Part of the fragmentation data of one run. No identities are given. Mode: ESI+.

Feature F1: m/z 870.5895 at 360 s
82.9465 17
155.0145 18
337.2742 100
460.2858 20
473.2411 17
474.2548 22
475.2362 65
478.2969 75
479.2956 27
480.2954 21

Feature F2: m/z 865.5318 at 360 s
80.9475 20
337.2751 34
437.2635 26
438.2677 8
473.2408 100
474.2452 60
475.2408 50
476.2334 11
478.2949 7
825.5298 7

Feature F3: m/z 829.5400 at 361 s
415.2883 5
437.2162 10
437.2662 100
438.2644 44
439.2679 6
455.2664 6
520.3196 6
573.2336 12
625.1277 6
748.2410 5

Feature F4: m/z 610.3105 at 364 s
80.9479 11
104.1076 33
113.9639 11
193.0148 11
200.9537 15
461.1994 14
483.2513 100
484.2457 14
542.3214 56
587.1648 12

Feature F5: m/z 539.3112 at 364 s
86.0994 6
104.1058 17
105.1110 6
146.9820 10
337.2733 10
437.2628 5
483.2500 100
484.2519 18

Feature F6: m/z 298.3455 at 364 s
91.0481 9
158.1901 33
184.8852 8
186.2200 10
207.8775 10
218.9091 9
225.1361 12
232.9284 11
237.0721 15
298.3452 100

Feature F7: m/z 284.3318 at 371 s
80.9479 7
136.9322 6
138.9618 7
144.9954 9
162.0901 9
211.8668 8
238.9147 11
243.1426 9
268.2246 6
284.3298 100

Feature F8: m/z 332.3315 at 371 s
88.0771 14
91.0544 83
157.0924 17
204.8909 10
240.2692 40
241.2715 34
246.8641 14
250.8474 16
313.1964 10
332.3276 100

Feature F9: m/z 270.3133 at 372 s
96.0885 21
102.1255 26
109.1022 21
137.0147 22
146.9599 19
171.0839 21
184.2023 25
186.2232 100
245.8876 19
254.2466 23

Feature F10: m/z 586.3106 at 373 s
86.0954 11
104.1071 39
146.9819 13
314.2723 6
459.2497 100
460.2466 10
461.2594 11
518.3271 25
519.3173 11
583.2778 5

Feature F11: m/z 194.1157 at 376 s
91.0548 6
107.0506 48
113.9675 6
117.0663 6
122.0996 15
135.0450 100
136.0470 7
137.0945 7
176.1212 7
194.1149 16

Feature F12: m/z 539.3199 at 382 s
90.9784 3
103.0942 3
200.9545 11
222.8353 3
287.1595 4
334.8471 4
340.3215 6
485.2559 5
537.2783 3
539.3186 100

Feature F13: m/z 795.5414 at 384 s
167.0589 7
216.9233 9
270.0157 7
443.8288 7
542.8263 9
545.1683 7
551.1752 7
583.2814 7
750.4841 8
795.5458 100

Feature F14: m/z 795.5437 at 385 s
297.8236 11
320.8660 13
394.9507 8
406.7775 10
406.9944 9
437.1972 8
481.1769 8
545.7328 10
638.7716 8
795.5427 100

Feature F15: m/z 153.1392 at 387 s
82.0672 6
96.0826 10
97.0113 6
109.0778 4
112.0902 4
112.9654 5
122.0599 3
124.1020 5
153.1372 100

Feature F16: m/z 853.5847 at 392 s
90.9770 24
119.9580 15
147.1151 13
184.0715 13
226.9552 35
362.9319 18
378.9193 12
514.8817 25
851.6550 15
853.5845 100

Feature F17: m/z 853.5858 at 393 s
93.0767 10
135.0024 9
158.9632 13
259.2096 9
310.9318 15
348.9063 10
378.9086 27
446.9005 13
794.6265 10
853.5886 100

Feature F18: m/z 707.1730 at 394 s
86.1012 14
90.9759 9
184.0713 100
321.8461 9
364.8718 10
369.2230 11
509.8069 12
548.1478 10
598.9518 10
707.1683 83

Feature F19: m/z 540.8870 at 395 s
82.9437 12
90.9728 7
158.9655 13
200.9526 100
270.9449 9
287.1677 11
336.9282 11
483.2698 13
498.9749 8
521.2747 9

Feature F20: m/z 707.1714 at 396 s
86.0010 12
86.0973 21
90.9767 25
184.0724 84
200.9520 21
226.9538 24
230.9684 12
291.2610 14
341.2149 12
707.1655 100

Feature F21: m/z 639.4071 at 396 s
82.9471 12
216.9165 8
221.1151 7
227.8800 7
228.8752 7
244.0993 7
461.3239 8
515.8842 8
597.0124 8
639.4037 100

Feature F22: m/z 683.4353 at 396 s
104.1080 8
109.0589 8
277.0995 8
299.0695 7
345.2304 10
388.8495 7
503.0851 8
505.3412 9
681.1564 9
683.4371 100

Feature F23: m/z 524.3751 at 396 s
104.1078 44
125.1353 7
182.9014 8
184.0739 100
184.8869 15
185.0752 11
249.9149 9
252.8773 10
274.9820 7
524.3687 17

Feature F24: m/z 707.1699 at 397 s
125.0003 12
158.9597 17
184.0735 100
185.0778 9
232.9110 11
320.9454 8
356.0786 8
446.9335 8
606.4160 9
707.1683 100

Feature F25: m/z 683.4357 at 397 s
128.9588 17
139.0786 11
200.9507 14
216.9245 14
345.2349 15
353.8046 13
355.0680 16
359.0296 16
571.9263 10
683.4359 100

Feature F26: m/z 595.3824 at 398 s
122.9845 12
184.8907 20
200.9491 10
213.0545 13
252.8764 32
271.8347 10
312.3238 20
331.2277 14
378.8235 10
595.3779 100

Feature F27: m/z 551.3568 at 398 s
82.9486 62
146.9797 67
157.0299 64
184.0735 67
216.0581 88
291.2682 58
343.3187 55
345.1734 54
345.2381 100
346.8009 56

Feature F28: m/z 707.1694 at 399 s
86.0921 3
90.9761 5
124.9992 5
158.9635 6
184.0751 23
186.0780 4
200.9536 5
293.1754 3
310.9284 4
707.1699 100

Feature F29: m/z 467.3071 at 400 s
118.9698 16
128.9541 26
161.1333 11
185.0197 12
265.1486 17
329.2119 19
375.4435 13
464.3050 13
464.4174 13
467.3029 100

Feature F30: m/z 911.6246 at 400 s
90.9771 21
158.9693 20
200.9495 29
216.9443 14
226.9529 39
307.9763 12
500.8444 13
666.8243 14
711.3811 16
911.6253 100

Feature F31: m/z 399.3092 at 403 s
83.0623 10
98.9617 8
128.9508 7
184.8871 6
191.0320 8
209.1151 6
298.2729 5
311.2980 7
396.1838 6
399.3075 100

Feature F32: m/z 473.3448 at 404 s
90.9774 7
184.8896 15
190.1111 7
200.9542 47
201.9569 7
204.9940 7
261.1535 9
362.9731 8
399.7805 8
473.3461 100

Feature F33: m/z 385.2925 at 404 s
83.0814 10
90.9740 8
91.0581 10
182.8972 7
283.3055 4
325.2470 6
382.2049 6
385.2930 100

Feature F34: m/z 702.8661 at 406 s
86.0960 11
90.9772 12
124.9997 16
158.9644 18
184.0732 100
200.9509 8
216.9357 7
226.9504 83
362.9286 11
602.7034 7

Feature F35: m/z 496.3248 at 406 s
90.9753 22
95.0891 7
109.0968 7
158.9637 100
226.8785 11
226.9533 54
250.8697 5
299.1999 5
493.3203 6
496.3293 62

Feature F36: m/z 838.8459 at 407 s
90.9796 15
158.9610 13
200.9578 12
226.9513 100
227.9543 20
294.9340 17
362.9289 78
430.9072 43
656.5983 19
780.5865 23

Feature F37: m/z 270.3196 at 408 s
100.0820 5
102.1253 4
150.1316 4
154.0846 3
184.1049 5
186.2208 34
187.1004 5
254.2514 3
268.7728 3
270.3160 100

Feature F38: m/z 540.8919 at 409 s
90.9750 9
146.9838 8
156.9871 8
160.0858 9
200.9512 100
203.0651 7
205.0450 7
226.8776 13
252.8844 9
357.8095 8

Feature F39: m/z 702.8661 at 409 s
90.9776 19
158.9621 32
184.0713 51
202.9585 5
226.9530 100
294.8671 5
294.9396 5
362.9290 12
362.9749 4
430.9165 13

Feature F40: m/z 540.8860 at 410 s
125.0691 5
132.9908 5
135.0303 5
158.9631 16
200.9536 100
201.0203 8
226.9509 14
252.8717 5
256.2600 13
311.2968 7

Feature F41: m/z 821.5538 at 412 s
86.0969 9
117.8672 16
158.9643 8
184.0727 48
226.9463 11
280.8931 7
300.8979 7
364.8041 7
420.8952 8
821.5517 100

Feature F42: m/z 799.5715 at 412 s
90.9765 11
158.9644 14
184.0720 73
226.9514 25
337.2621 13
355.2617 100
356.2678 40
373.2857 11
709.5148 13
727.5339 14

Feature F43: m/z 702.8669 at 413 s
90.9773 22
158.9626 17
184.0736 38
226.9512 100
294.8601 6
294.9415 7
362.9281 14
430.9111 8

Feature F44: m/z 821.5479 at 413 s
149.0186 14
184.0747 100
200.9492 18
226.9520 34
310.9325 15
362.9337 22
378.9167 19
552.8694 15
767.5793 24
821.5561 87

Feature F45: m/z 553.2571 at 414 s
90.9771 9
119.0826 4
216.9214 3
226.9562 6
349.2111 3
350.2119 4
419.1817 10
550.6192 7
551.6177 5
553.2600 100

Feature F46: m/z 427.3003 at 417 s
90.9772 100
136.0337 8
158.9649 81
184.8825 13
207.0276 11
226.9520 28
315.1217 12
424.3312 15
425.2868 21
427.3024 76

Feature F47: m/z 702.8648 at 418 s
90.9766 23
158.9640 27
184.0746 17
200.9496 6
226.9514 100
227.9562 4
362.9247 11
430.9155 7
700.9194 4

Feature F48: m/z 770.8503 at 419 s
158.9669 16
200.9504 4
213.1148 4
226.9504 100
227.9544 5
264.2859 5
312.9533 5
362.9294 10
430.9072 10
498.8519 6

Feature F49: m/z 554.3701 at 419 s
158.9637 21
180.1094 12
215.9715 10
216.9241 32
226.9508 51
240.2419 10
283.2607 14
352.8966 11
551.6326 28
554.3748 100

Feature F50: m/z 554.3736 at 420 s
90.9761 11
128.9527 19
158.9624 29
200.9554 18
216.9226 32
225.9644 11
226.9527 50
280.9016 13
283.2703 13
554.3694 100

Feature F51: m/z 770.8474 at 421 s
90.9768 7
158.9626 12
226.9519 100
228.9568 7
294.9404 5
362.9261 17
430.9117 10

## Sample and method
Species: Lactobacillus gasseri
Instrument: maXis
Study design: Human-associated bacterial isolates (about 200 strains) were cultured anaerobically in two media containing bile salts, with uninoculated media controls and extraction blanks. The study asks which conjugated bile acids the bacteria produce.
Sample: time: 72 h anaerobic incubation; extract: methanol; strain: Lactobacillus gasseri EX336960VC16; material: bacterial culture; method: polar C18 reverse phase, positive ESI, maXis Q-ToF; medium: fecal culture medium with bile salts
Project: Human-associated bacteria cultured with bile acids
